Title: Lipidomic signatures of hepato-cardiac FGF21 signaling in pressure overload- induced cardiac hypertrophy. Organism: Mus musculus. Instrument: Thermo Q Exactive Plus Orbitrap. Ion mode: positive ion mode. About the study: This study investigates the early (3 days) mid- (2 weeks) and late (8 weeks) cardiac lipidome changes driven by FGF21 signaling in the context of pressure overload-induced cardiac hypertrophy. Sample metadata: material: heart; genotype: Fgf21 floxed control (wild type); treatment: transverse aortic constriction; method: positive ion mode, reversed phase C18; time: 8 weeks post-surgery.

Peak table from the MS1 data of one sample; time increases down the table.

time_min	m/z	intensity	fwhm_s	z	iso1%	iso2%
7.31	215.1837	9.0e5	78	-	-	-
7.31	314.2227	5.9e5	34	-	-	-
7.31	302.2227	5.0e5	23	-	-	-
7.31	320.2446	4.7e5	19	-	-	-
7.31	282.2176	4.4e5	28	-	-	-
7.34	186.1239	1.3e6	40	-	-	-
7.34	253.1547	1.2e6	78	-	-	-
7.34	278.2227	1.2e6	61	-	-	-
7.34	225.2073	1.1e6	61	-	-	-
7.34	297.2172	9.1e5	65	-	-	-
7.34	289.2023	6.4e5	65	-	-	-
7.34	180.1021	6.2e5	101	-	-	-
7.34	271.1652	5.9e5	71	-	-	-
7.34	322.2126	5.1e5	32	-	-	-
7.37	227.1391	7.1e5	61	-	-	-
7.37	228.1786	5.5e5	78	-	-	-
7.37	193.1451	4.5e5	19	-	-	-
7.40	207.1857	1.2e6	78	-	-	-
7.40	259.1805	1.1e6	63	-	-	-
7.40	251.1947	1.0e6	59	-	-	-
7.40	219.1605	9.1e5	67	-	-	-
7.40	211.1917	8.9e5	63	-	-	-
7.40	244.1657	8.5e5	57	-	-	-
7.40	196.1528	8.0e5	21	-	-	-
7.40	298.2489	6.9e5	59	-	-	-
7.40	814.5603	6.8e5	17	-	-	-
7.43	166.1340	1.3e6	61	-	-	-
7.43	240.2070	1.2e6	63	-	-	-
7.43	177.1237	1.2e6	32	-	-	-
7.43	231.1493	1.1e6	65	-	-	-
7.43	280.2132	1.1e6	61	-	-	-
7.43	219.1687	1.0e6	65	-	-	-
7.43	277.1912	9.7e5	57	-	-	-
7.43	293.2335	9.6e5	63	-	-	-
7.43	292.2020	8.8e5	57	-	-	-
7.43	320.2334	5.8e5	19	-	-	-
7.43	251.1391	5.7e5	63	-	-	-
7.43	255.1816	5.6e5	30	-	-	-
7.43	185.2014	4.8e5	25	-	-	-
7.43	220.1528	4.7e5	13	-	-	-
7.43	307.2493	4.5e5	33	-	-	-
7.46	267.2179	1.2e6	61	-	-	-
7.46	229.1911	9.2e5	61	-	-	-
7.46	308.2445	8.3e5	61	-	-	-
7.46	281.1971	7.8e5	101	-	-	-
7.46	192.1232	7.4e5	63	-	-	-
7.46	283.2017	4.3e5	13	-	-	-
7.46	178.0865	4.1e5	19	-	-	-
7.49	280.2019	1.2e6	63	-	-	-
7.49	198.1684	1.2e6	63	-	-	-
7.49	165.1024	1.2e6	81	-	-	-
7.49	282.1812	1.1e6	61	-	-	-
7.49	222.1680	7.1e5	19	-	-	-
7.49	280.1656	5.2e5	21	-	-	-
7.49	157.1701	5.1e5	29	-	-	-
7.49	290.1864	5.1e5	25	-	-	-
7.49	152.1436	5.0e5	17	-	-	-
7.49	197.2016	4.4e5	11	-	-	-
7.49	661.4939	4.3e5	14	-	-	-
7.49	171.1130	4.2e5	17	-	-	-
7.52	164.1265	9.8e5	107	-	-	-
7.52	275.2118	5.9e5	51	-	-	-
7.52	266.1387	5.7e5	53	-	-	-
7.52	253.2273	4.9e5	17	-	-	-
7.52	591.5355	4.4e5	8	-	-	-
7.59	798.6038	1.1e6	8	1	52	-
7.66	226.1203	9.4e5	12	-	-	-
7.66	833.8072	6.1e5	10	-	-	-
7.69	208.7713	8.8e5	8	-	-	-
7.69	166.0629	7.0e5	10	-	-	-
7.79	860.5970	8.4e5	14	-	-	-
7.79	1061.7658	4.1e5	16	-	-	-
7.82	788.7624	1.2e6	10	-	-	-
7.82	1484.1060	1.0e6	8	1	88	-
7.82	396.3320	4.9e5	33	-	-	-
7.82	208.1697	4.7e5	33	-	-	-
7.86	756.5507	1.1e6	16	-	-	-
7.86	806.6067	9.4e5	14	-	-	-
7.86	209.1843	4.8e5	17	-	-	-
7.86	320.2332	4.3e5	27	-	-	-
7.86	262.1550	3.9e5	51	-	-	-
7.86	290.1862	3.9e5	11	-	-	-
7.89	266.2226	1.3e6	33	-	-	-
7.89	281.2335	8.6e5	33	-	-	-
7.89	216.1596	8.1e5	31	-	-	-
7.89	185.2013	5.0e5	16	-	-	-
7.89	271.1652	4.7e5	15	-	-	-
7.92	275.2230	1.3e6	31	-	-	-
7.92	247.1805	1.1e6	29	-	-	-
7.92	308.2331	9.0e5	31	-	-	-
7.92	225.2073	8.5e5	31	-	-	-
7.92	192.1231	5.5e5	29	-	-	-
7.92	277.1546	5.0e5	31	-	-	-
7.92	218.1541	4.9e5	52	-	-	-
7.92	162.1120	4.8e5	23	-	-	-
7.92	266.1386	4.5e5	17	-	-	-
7.92	275.2117	4.4e5	27	-	-	-
7.92	249.1790	3.9e5	15	-	-	-
7.95	253.1546	1.0e6	33	-	-	-
7.95	257.2052	9.2e5	29	-	-	-
7.95	296.2331	5.3e5	27	-	-	-
7.95	279.2372	5.0e5	21	-	-	-
7.95	338.3416	4.7e5	51	-	-	-
7.95	193.1450	4.6e5	21	-	-	-
7.98	253.2215	5.1e5	25	-	-	-
7.98	225.1234	4.7e5	17	-	-	-
7.98	183.1574	4.1e5	25	-	-	-
8.01	196.1698	1.2e6	33	-	-	-
8.01	840.5774	5.1e5	10	-	-	-
8.01	294.2651	4.5e5	23	-	-	-
8.05	238.1631	1.2e6	31	-	-	-
8.05	822.6015	8.8e5	11	-	-	-
8.05	177.1235	7.7e5	33	-	-	-
8.05	271.2016	4.8e5	15	-	-	-
8.05	294.1813	3.7e5	12	-	-	-
8.08	798.6007	1.3e6	14	1	65	-
8.08	251.1390	4.6e5	27	-	-	-
8.08	706.5770	4.4e5	14	-	-	-
8.08	261.2154	4.1e5	10	-	-	-
8.11	818.6396	6.1e5	12	-	-	-
8.11	981.7393	5.6e5	8	-	-	-
8.11	987.7498	5.4e5	10	-	-	-
8.11	780.5870	4.6e5	8	-	-	-
8.15	224.1838	4.4e5	27	-	-	-
8.15	261.2424	4.3e5	45	-	-	-
8.15	170.1370	4.2e5	33	-	-	-
8.18	538.5197	1.0e6	8	-	-	-
8.21	769.5595	5.3e5	8	-	-	-
8.21	820.6208	5.0e5	10	-	-	-
8.21	806.6083	4.6e5	10	-	-	-
8.21	795.6089	4.5e5	12	-	-	-
8.21	982.7017	4.5e5	10	-	-	-
8.24	759.5757	5.5e5	23	-	-	-
8.24	1062.7599	5.2e5	10	-	-	-
8.24	226.1204	3.9e5	8	-	-	-
8.28	819.6069	7.9e5	10	-	-	-
8.28	200.3752	6.7e5	8	-	-	-
8.28	815.5378	4.9e5	14	-	-	-
8.28	200.3730	4.2e5	8	-	-	-
8.28	992.7085	4.0e5	8	-	-	-
8.28	920.6853	4.0e5	10	-	-	-
8.31	907.6321	1.3e6	14	1	62	-
8.31	354.2791	8.7e5	10	-	-	-
8.31	310.3103	5.2e5	8	-	-	-
8.38	685.6246	5.2e5	14	-	-	-
8.41	809.6558	9.9e5	12	-	-	-
8.44	692.5234	1.1e6	10	-	-	-
8.44	776.5611	1.0e6	12	-	-	-
8.47	862.6331	1.0e6	13	-	-	-
8.47	814.5356	7.8e5	25	-	-	-
8.47	832.5847	6.9e5	13	-	-	-
8.47	340.3938	4.9e5	66	-	-	-
8.47	253.2386	4.5e5	21	-	-	-
8.51	192.1385	1.1e6	23	-	-	-
8.51	320.2445	5.2e5	33	-	-	-
8.51	154.1421	5.0e5	70	-	-	-
8.51	269.1760	4.6e5	23	-	-	-
8.51	661.4941	4.4e5	15	-	-	-
8.51	255.1815	4.3e5	41	-	-	-
8.54	764.5609	7.8e5	7	-	-	-
8.54	745.6236	7.1e5	9	-	-	-
8.54	157.1700	5.7e5	25	-	-	-
8.54	200.1396	5.5e5	42	-	-	-
8.54	192.1232	5.2e5	31	-	-	-
8.54	253.2104	4.5e5	17	-	-	-
8.54	163.0868	4.4e5	13	-	-	-
8.54	307.2128	4.3e5	21	-	-	-
8.54	209.1844	4.3e5	11	-	-	-
8.57	152.1436	5.2e5	23	-	-	-
8.57	218.1542	5.0e5	50	-	-	-
8.57	321.2537	4.9e5	17	-	-	-
8.57	250.1551	4.9e5	15	-	-	-
8.57	304.2382	4.5e5	42	-	-	-
8.57	319.2493	4.3e5	19	-	-	-
8.63	749.5901	7.7e5	8	-	-	-
8.63	1038.7609	5.0e5	8	-	-	-
8.63	1007.7555	4.9e5	8	-	-	-
8.66	285.3345	5.4e5	29	-	-	-
8.66	309.2284	5.3e5	74	-	-	-
8.66	844.6561	5.2e5	8	-	-	-
8.66	261.2425	5.1e5	19	-	-	-
8.66	281.2224	4.4e5	17	-	-	-
8.69	283.2016	5.4e5	29	-	-	-
8.73	809.6526	6.3e5	14	-	-	-
8.73	824.5590	5.4e5	12	-	-	-
8.73	275.2118	5.0e5	27	-	-	-
8.73	155.1545	5.0e5	27	-	-	-
8.73	293.2447	4.1e5	19	-	-	-
8.76	187.1232	5.1e5	91	-	-	-
8.76	202.1804	4.6e5	15	-	-	-
8.76	705.5199	4.5e5	14	-	-	-
8.76	209.1762	4.5e5	14	-	-	-
8.79	680.4815	9.0e5	8	-	-	-
8.79	303.2543	5.6e5	64	-	-	-
8.79	208.1528	5.3e5	21	-	-	-
8.79	396.3322	5.0e5	40	-	-	-
8.83	638.6095	7.1e5	65	-	-	-
8.83	279.1703	5.0e5	50	-	-	-
8.83	152.0708	4.9e5	13	-	-	-
8.92	341.3051	1.2e6	11	-	-	-
